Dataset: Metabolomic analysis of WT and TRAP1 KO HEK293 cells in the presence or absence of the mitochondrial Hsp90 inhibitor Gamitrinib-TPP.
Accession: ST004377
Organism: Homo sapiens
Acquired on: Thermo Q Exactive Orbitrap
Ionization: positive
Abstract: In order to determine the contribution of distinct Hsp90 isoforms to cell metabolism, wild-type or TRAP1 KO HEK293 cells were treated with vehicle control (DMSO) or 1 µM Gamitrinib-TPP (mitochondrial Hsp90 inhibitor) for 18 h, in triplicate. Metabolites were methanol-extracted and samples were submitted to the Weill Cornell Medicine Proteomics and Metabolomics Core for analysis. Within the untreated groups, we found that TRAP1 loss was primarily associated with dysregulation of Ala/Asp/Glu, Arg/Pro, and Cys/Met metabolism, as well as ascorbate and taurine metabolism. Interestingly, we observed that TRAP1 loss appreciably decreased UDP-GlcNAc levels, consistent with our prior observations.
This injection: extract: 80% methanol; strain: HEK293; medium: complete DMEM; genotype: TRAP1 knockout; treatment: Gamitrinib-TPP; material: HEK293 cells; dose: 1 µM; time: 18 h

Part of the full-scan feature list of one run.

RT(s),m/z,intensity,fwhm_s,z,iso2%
447,231.084,1.6e4,11,-,-
447,244.119,1.4e4,10,-,-
447,208.025,1.4e4,13,-,-
448,118.091,6.9e4,15,-,-
448,118.083,6.4e4,9,-,-
448,221.092,1.5e4,15,-,-
448,202.969,1.5e4,28,-,-
448,147.022,1.3e4,5,-,-
450,192.102,2.2e4,10,-,-
450,278.955,1.8e4,9,-,-
450,146.925,1.7e4,8,-,-
450,186.912,1.3e4,10,-,-
450,153.077,1.3e4,28,-,-
451,315.166,1.1e5,10,-,-
451,220.069,2.6e4,10,-,-
452,174.128,1.4e4,18,-,-
452,230.231,1.3e4,65,-,-
454,155.054,8.2e4,20,-,-
454,176.029,7.1e4,14,-,-
454,105.996,1.5e4,12,-,-
454,139.123,1.2e4,14,-,-
455,180.077,4.3e4,10,-,-
455,187.057,2.7e4,18,-,-
455,147.053,1.5e4,70,-,-
455,400.080,1.5e4,23,-,-
455,184.133,1.4e4,13,-,-
455,164.067,1.4e4,9,-,-
455,145.097,1.3e4,60,-,-
455,208.133,1.3e4,9,-,-
456,301.150,7.8e4,14,-,-
456,132.118,3.8e4,11,-,-
456,274.042,2.4e4,27,-,-
456,132.080,2.1e4,13,-,-
456,236.021,1.9e4,13,-,-
456,133.063,1.7e4,18,-,-
456,274.017,1.7e4,15,-,-
456,153.065,1.7e4,34,-,-
456,82.065,1.6e4,19,-,-
456,115.050,1.5e4,70,-,-
456,139.075,1.4e4,74,-,-
457,216.058,1.3e5,21,-,-
457,177.069,7.6e4,15,-,-
457,214.091,4.1e4,63,-,-
457,166.107,2.9e4,162,-,-
457,454.004,2.7e4,19,-,-
457,487.131,1.8e4,11,-,-
457,387.153,1.7e4,8,-,-
457,257.116,1.7e4,18,-,-
457,125.096,1.5e4,67,-,-
457,202.144,1.3e4,52,-,-
459,258.069,1.6e5,19,-,-
459,293.078,1.5e5,18,1,-
459,329.142,1.5e5,14,1,-
459,277.101,1.3e5,19,1,16
459,271.096,1.2e5,17,-,-
459,192.040,8.2e4,17,-,-
459,334.055,7.0e4,40,-,-
459,234.024,5.5e4,17,-,-
459,244.932,4.7e4,89,-,-
459,152.071,4.3e4,23,-,-
459,389.150,4.2e4,14,-,-
459,282.030,4.2e4,18,-,-
459,236.074,3.6e4,23,-,-
459,188.128,3.6e4,38,-,-
459,211.996,3.5e4,15,-,-
459,348.174,3.2e4,11,-,-
459,476.202,3.0e4,10,-,-
459,367.169,2.8e4,13,-,-
459,383.146,2.2e4,11,-,-
459,432.238,2.0e4,11,-,-
459,326.192,1.9e4,11,-,-
459,164.057,1.9e4,18,-,-
459,471.154,1.8e4,10,-,-
459,256.120,1.7e4,14,-,-
459,251.068,1.7e4,13,-,-
459,537.166,1.6e4,15,-,-
459,380.868,1.5e4,61,-,-
459,114.095,1.4e4,36,-,-
459,155.106,1.3e4,23,-,-
459,226.180,1.2e4,14,-,-
460,132.109,1.7e5,13,-,-
460,132.110,8.6e4,14,-,-
460,342.170,8.0e4,13,-,-
460,364.152,7.9e4,14,-,-
460,298.061,3.7e4,17,-,-
460,438.242,3.1e4,10,-,-
460,345.186,3.1e4,11,-,-
460,366.917,2.7e4,35,-,-
460,460.224,2.7e4,10,-,-
460,361.164,2.7e4,11,-,-
460,475.986,2.6e4,19,-,-
460,115.075,2.2e4,34,-,-
460,322.022,2.1e4,19,-,-
460,364.033,1.9e4,20,-,-
460,252.102,1.8e4,14,-,-
460,167.101,1.8e4,83,-,-
460,301.036,1.8e4,18,-,-
460,387.101,1.6e4,8,-,-
460,369.134,1.5e4,9,-,-
460,340.072,1.4e4,6,-,-
460,435.107,1.4e4,9,-,-
460,366.012,1.3e4,14,-,-
461,146.081,8.6e4,13,-,-
461,132.112,5.3e4,15,-,-
461,405.128,5.0e4,14,-,-
461,416.260,2.5e4,11,-,-
461,296.053,1.9e4,22,-,-
461,137.132,1.3e4,27,-,-
463,248.149,1.3e5,14,1,-
463,168.063,6.2e4,13,-,-
463,174.124,4.7e4,14,-,-
463,259.072,1.7e4,17,-,-
463,250.178,1.5e4,9,-,-
463,205.056,1.5e4,10,-,-
464,100.051,2.3e4,33,-,-
464,118.123,2.1e4,26,-,-
465,318.077,6.0e4,41,-,-
465,174.076,2.9e4,17,-,-
465,292.044,2.8e4,22,-,-
465,139.027,1.5e4,22,-,-
466,196.058,3.5e4,13,-,-
466,277.023,1.4e4,12,-,-
466,227.029,1.3e4,12,-,-
468,214.064,3.4e4,15,-,-
468,156.065,2.9e4,14,-,-
468,80.037,1.5e4,74,-,-
469,140.969,3.4e4,12,-,-
469,344.892,1.4e4,17,-,-
470,144.927,2.2e5,70,-,-
470,168.946,1.1e5,50,-,-
470,138.055,7.7e4,29,-,-
470,329.006,4.2e4,21,-,-
470,179.994,3.6e4,51,-,-
470,338.884,2.4e4,68,-,-
470,316.080,1.8e4,51,-,-
470,213.931,1.3e4,9,-,-
472,328.139,1.2e5,17,-,-
472,210.957,3.7e4,70,-,-
472,278.903,2.3e4,65,-,-
472,208.025,1.9e4,15,-,-
472,404.913,1.6e4,19,-,-
472,202.969,1.6e4,49,-,-
472,162.951,1.4e4,16,-,-
472,238.987,1.3e4,13,-,-
472,268.998,1.3e4,21,-,-
473,322.910,1.1e5,71,-,-
473,160.108,6.6e4,15,-,-
473,350.121,4.1e4,16,-,-
473,184.920,4.1e4,22,-,-
473,234.918,3.7e4,22,-,-
473,226.988,3.1e4,41,-,-
473,220.971,2.8e4,26,-,-
473,372.103,1.6e4,12,-,-
473,250.892,1.6e4,17,-,-
473,260.906,1.6e4,12,-,-
473,324.907,1.4e4,11,-,-
473,286.996,1.4e4,11,-,-
473,202.944,1.4e4,18,-,-
474,247.004,1.1e5,17,1,14
474,276.144,4.9e4,25,-,-
474,321.913,3.0e4,50,-,-
474,217.105,1.5e4,45,-,-
474,204.994,1.3e4,20,-,-
474,231.084,1.3e4,8,-,-
476,178.086,1.8e5,13,1,-
476,160.901,2.7e4,72,-,-
477,223.008,2.5e4,60,-,-
477,134.117,2.4e4,36,-,-
477,146.926,1.8e4,50,-,-
477,355.025,1.7e4,13,-,-
477,391.072,1.3e4,8,-,-
478,222.112,4.7e4,18,-,-
478,325.047,2.2e4,17,-,-
478,296.918,1.8e4,17,-,-
478,366.074,1.5e4,12,-,-
480,146.060,7.9e4,18,-,-
480,331.064,5.2e4,14,-,-
480,265.035,4.6e4,14,-,-
480,316.136,4.6e4,21,-,-
480,158.012,3.7e4,124,-,-
480,132.081,3.3e4,16,-,-
480,303.065,2.8e4,17,-,-
480,170.060,2.8e4,13,-,-
480,334.038,2.7e4,16,-,-
480,218.092,2.6e4,13,-,-
480,338.118,2.5e4,21,-,-
480,309.069,2.0e4,20,-,-
480,244.093,1.9e4,16,-,-
480,175.108,1.5e4,12,-,-
481,170.118,5.7e4,22,-,-
481,206.040,4.5e4,14,-,-
481,420.094,3.7e4,12,-,-
481,336.033,2.4e4,18,-,-
481,206.095,2.3e4,13,-,-
481,307.019,2.1e4,12,-,-
481,153.065,1.8e4,39,-,-
481,414.077,1.7e4,8,-,-
481,287.087,1.7e4,13,-,-
482,150.052,7.3e4,12,-,-
482,144.081,3.9e4,16,-,-
